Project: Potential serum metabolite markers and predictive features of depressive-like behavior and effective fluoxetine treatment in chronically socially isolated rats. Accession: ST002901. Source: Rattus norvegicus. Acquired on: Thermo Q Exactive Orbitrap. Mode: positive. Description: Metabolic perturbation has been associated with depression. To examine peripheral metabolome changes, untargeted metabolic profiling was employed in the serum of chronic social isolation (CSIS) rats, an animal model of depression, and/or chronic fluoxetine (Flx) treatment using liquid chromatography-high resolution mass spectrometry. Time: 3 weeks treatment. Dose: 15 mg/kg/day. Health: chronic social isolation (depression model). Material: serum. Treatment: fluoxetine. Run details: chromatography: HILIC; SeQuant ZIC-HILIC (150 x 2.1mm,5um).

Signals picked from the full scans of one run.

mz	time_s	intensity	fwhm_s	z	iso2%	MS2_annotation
752.5568	414	1.9e6	14	1	-
280.1384	417	4.9e6	20	1	1	C11H22NO7+
533.3245	417	2.2e6	14	1	-
627.5333	417	1.6e6	14	1	11
260.1850	421	4.8e6	14	1	-
768.5517	421	1.9e6	14	1	-
81.0447	428	5.4e6	20	-	-
744.5518	428	2.4e6	13	1	20
716.5205	428	2.2e6	10	1	22	PE 34:2, C39H74NO8P [M+H]+
61.0398	431	7.6e6	76	-	-
83.0602	434	1.8e8	20	1	-
246.1694	434	4.8e7	13	1	1
142.1224	434	9.5e6	16	1	-	C8H16NO+
116.1067	437	2.2e7	10	1	-	C6H14NO+
61.0398	437	7.0e6	20	-	-
312.1101	437	2.2e6	16	1	5	C11H22NO7S+
267.1153	437	1.6e6	16	1	-
245.1852	441	2.0e6	13	-	-
174.1233	441	1.7e6	16	1	-	C7H16N3O2+
104.1067	444	4.9e6	26	-	-
244.1536	444	1.7e6	13	-	-	CAR 5:1, C12H22NO4 [M]+
100.0755	447	6.2e6	96	1	-
60.0446	447	2.2e6	66	-	-
83.0602	450	1.9e8	76	1	-
232.1538	450	1.8e8	13	1	1	C11H22NO4+
81.0446	450	7.0e6	26	-	-	C4H5N2+
162.1121	450	5.1e6	13	1	-	C7H16NO3+
112.0503	457	2.3e6	13	-	-
319.1643	457	1.8e6	13	-	-
102.0912	457	1.6e6	16	1	-
158.1536	460	1.6e7	10	1	-	C9H20NO+
86.0962	460	3.7e6	16	1	-	C5H12N+
104.1068	460	3.1e6	13	-	-
173.0917	460	2.4e6	26	1	-
202.1069	463	1.4e7	13	1	-	C9H16NO4+
81.0447	463	5.8e6	20	-	-	C4H5N2+
466.3284	470	5.7e6	10	1	-
226.0815	470	3.6e6	13	-	-	C9H12N3O4+
181.1080	470	2.1e6	13	-	-	C8H13N4O+
112.0503	470	2.0e6	13	-	-
118.0860	470	1.7e6	72	1	-
464.3126	473	5.7e6	10	-	-	C23H47NO6P+
438.2968	473	5.7e6	10	-	-
263.0953	473	2.0e6	13	1	-	C12H15N4OS+
186.0580	473	1.8e6	16	-	-	C8H12NO2S+
160.1327	477	2.0e7	13	1	-	C8H18NO2+
526.2912	477	1.9e6	13	1	-
218.1383	480	4.1e8	13	1	1
482.3231	480	2.3e7	13	1	4
502.2913	480	8.8e6	10	1	-
480.3076	480	7.0e6	13	1	-	LPE 18:1, C23H46NO7P [M+H]+
601.3331	480	1.9e6	13	1	-
85.0281	480	1.9e6	13	-	-
583.3226	480	1.7e6	10	1	-
454.2918	483	1.4e7	13	1	3	LPE 16:0, C21H44NO7P [M+H]+
207.1126	483	1.4e7	10	-	-	C11H15N2O2+
478.2917	483	1.2e7	13	1	-
173.1283	490	5.7e7	10	-	-	C8H17N2O2+
202.1798	490	1.7e7	10	1	-	4-Hydroxy-1-(2-hydroxyethyl)-2,2,6,6-tetramethylpiperidine, C11H23NO2 [M+H]+
180.1453	490	4.6e6	10	-	-
834.5986	493	2.9e7	10	1	-	C48H85NO8P+
836.6123	493	1.3e7	10	1	26
830.5672	493	9.5e6	10	-	-
832.5818	493	9.3e6	14	1	-
766.5726	493	2.4e6	10	-	-
824.6133	493	1.8e6	10	1	-
810.5995	497	1.3e8	10	1	16	C46H85NO8P+
782.5686	497	1.0e8	10	1	-
808.5831	497	4.4e7	10	1	-
806.5682	497	4.1e7	10	1	-	PC 38:6, C46H80NO8P [M+H]+
796.5829	497	7.5e6	14	1	16	C45H83NO8P+
81.0447	497	5.1e6	17	-	-
794.6033	497	2.9e6	14	1	-
780.5522	497	2.1e6	14	1	-
768.5518	497	1.9e6	10	-	-
784.5816	500	4.7e7	13	1	-
104.1062	500	1.6e7	13	-	-
126.0660	500	9.0e6	10	-	-	5-methylcytosine, C5H7N3O [M+H]+
826.5927	500	3.6e6	13	1	18
768.5873	500	2.5e6	13	1	15
758.5682	503	1.5e8	13	1	25	PC 34:2, C42H80NO8P [M+H]+
786.5990	503	7.7e7	13	1	14	PC 36:2, C44H84NO8P [M+H]+
118.0648	503	4.9e6	26	-	-
772.5823	503	4.8e6	13	1	-
798.5616	503	4.1e6	17	1	-
84.3955	503	3.8e6	10	-	-
744.5513	503	3.8e6	10	1	-
756.5516	503	3.6e6	13	1	-
246.1230	503	2.1e6	10	-	-
120.0827	503	1.9e6	30	-	-
166.0858	507	3.9e8	13	-	-	Phenylalanine, C9H11NO2 [M+H]+
120.0805	507	3.5e8	13	1	-	C8H10N+
176.1129	507	6.6e7	13	-	-
76.0755	507	2.7e7	13	1	-
734.5669	507	1.7e7	10	1	12
802.5923	507	4.0e6	10	1	15
732.5512	507	3.9e6	13	1	-
730.5359	507	2.8e6	13	1	-
746.6027	507	2.7e6	13	1	13
60.0809	507	2.3e6	10	-	-
800.5756	507	2.3e6	13	1	-
861.6651	507	1.8e6	13	-	-
104.1114	507	1.8e6	19	-	-
104.1067	510	5.4e8	13	1	-
774.5615	510	8.1e6	13	1	14
191.0844	513	3.5e6	13	-	-	C7H15N2O2S+
720.5873	513	1.8e6	13	1	-
814.5564	513	1.7e6	13	1	22
204.1226	516	2.0e8	23	1	1	Acetylcarnitine, C9H18NO4 [M]+
133.1048	516	5.9e7	10	1	-
159.1123	516	2.2e7	13	1	-	C7H15N2O2+
209.0914	516	1.8e7	10	-	-	Kynurenine, C10H12N2O3 [M+H]+
132.0964	516	7.3e6	20	-	-
87.0995	516	6.6e6	10	-	-
192.0649	516	4.5e6	10	-	-	C10H10NO3+
100.0754	516	3.3e6	23	-	-
138.1153	516	2.5e6	10	-	-
136.0751	516	2.4e6	10	-	-
830.5503	516	2.4e6	13	1	12
146.0596	516	2.0e6	10	-	-
132.1015	520	8.9e8	10	1	-	C6H14NO2+
114.0659	520	4.2e8	10	1	-
139.1186	520	5.8e7	10	-	-
61.0398	520	3.1e6	56	-	-
341.1555	523	7.0e7	13	-	-
238.0986	523	8.4e6	39	1	34	Ketamine, C13H16ClNO [M+H]+
84.0635	523	7.0e6	118	-	-
61.0397	523	3.3e6	16	-	-
112.0503	526	3.4e8	10	1	-
83.0602	526	1.5e8	30	1	-
455.1874	526	1.4e8	10	-	-	C18H27N6O8+
228.0972	526	7.9e7	10	-	-	Deoxycytidine, C9H13N3O4 [M+H]+
807.6341	526	4.8e6	13	1	-
100.0755	526	4.8e6	36	-	-
805.6190	526	3.9e6	10	1	-
132.1016	529	5.7e8	10	-	-
139.1187	529	6.7e7	10	-	-
813.6816	529	3.1e7	13	1	26	SM 42:2;O2, C47H93N2O6P [M+H]+
811.6661	529	1.6e7	13	1	-
92.1100	529	1.1e7	13	-	-
148.0964	529	2.7e6	10	-	-	C6H14NO3+
799.6662	529	2.6e6	13	1	-	C46H91N2O6P [M+H]+
809.6496	529	2.4e6	13	1	-
146.1172	533	3.5e7	10	1	-	C7H16NO2+
785.6503	533	4.5e6	13	1	-
787.6659	533	4.2e6	17	1	14
801.6818	533	2.5e6	17	1	14
729.5883	533	1.9e6	10	1	-
703.5735	536	8.1e7	13	1	10
126.0660	536	2.6e7	10	-	-
258.1078	536	1.9e7	10	-	-
701.5573	536	9.5e6	13	1	-	SM 34:2;O2, C39H77N2O6P [M+H]+
731.6038	536	3.3e6	13	1	-
123.0551	536	2.8e6	13	-	-
203.1386	536	2.7e6	13	-	-
188.0703	539	3.7e8	10	1	-
205.0968	539	3.4e8	10	1	-
118.0649	539	2.4e7	10	-	-	C8H8N+
144.0805	539	2.0e7	10	-	-	C10H10N+
132.0806	539	1.2e7	10	-	-
170.0597	539	8.1e6	10	-	-
117.0571	539	3.1e6	10	-	-
171.1124	543	1.5e7	10	-	-
608.4634	543	2.5e6	10	1	-
606.4475	543	1.8e6	10	-	-
544.3393	546	2.0e8	13	1	5	LPC 20:4, C28H50NO7P [M+H]+
83.0602	546	1.4e8	17	-	-
568.3385	546	2.7e7	13	1	-	LPC 22:6, C30H50NO7P [M+H]+
570.3546	546	1.1e7	13	1	-
60.4812	546	1.0e7	10	-	-
550.3858	546	7.8e6	13	1	-	LPC 20:1, C28H56NO7P [M+H]+
548.3701	546	6.0e6	13	1	-
184.0729	546	5.4e6	13	-	-	C5H15NO4P+
572.3702	546	4.6e6	10	-	-	C30H55NO7P+
538.3857	546	4.2e6	13	1	-	LPC 19:0, C27H56NO7P [M+H]+
60.5926	546	3.2e6	13	-	-
552.4018	546	2.9e6	10	-	-
524.3705	549	2.9e8	17	1	5	LPC 18:0, C26H54NO7P [M+H]+
522.3550	549	1.2e8	13	1	-	LPC 18:1, C26H52NO7P [M+H]+
510.3547	549	1.8e7	17	1	5
150.0576	549	3.4e6	17	-	-	Methionine, C5H11NO2S [M+H]+
520.3393	553	2.2e8	17	1	-	LPC 18:2, C26H50NO7P [M+H]+
518.3227	553	1.8e6	20	1	-	C26H49NO7P+
496.3395	556	5.1e8	17	1	5	LPC 16:0, C24H50NO7P [M+H]+
494.3235	556	2.1e7	13	1	-
133.0316	556	1.6e7	13	-	-	C5H9O2S+
151.0614	556	4.9e6	13	-	-
104.0527	556	4.0e6	13	-	-	C4H10NS+
152.0538	556	3.9e6	13	-	-
83.0602	559	1.3e8	58	-	-
482.3236	559	2.5e7	13	1	4
262.1643	559	2.5e6	13	-	-	CAR 5:0;O, C12H23NO5 [M+H]+
468.3079	563	2.4e7	10	1	4	LPC 14:0, C22H46NO7P [M+H]+
508.3753	563	1.6e7	13	1	-
560.3335	563	4.3e6	13	1	-
510.3919	563	3.7e6	13	1	-
104.1068	563	3.5e6	20	-	-
204.1226	563	2.7e6	16	1	-	Acetylcarnitine, C9H17NO4 [M+H]+
61.0398	563	2.3e6	36	-	-
143.1177	563	2.1e6	13	-	-	C7H15N2O+
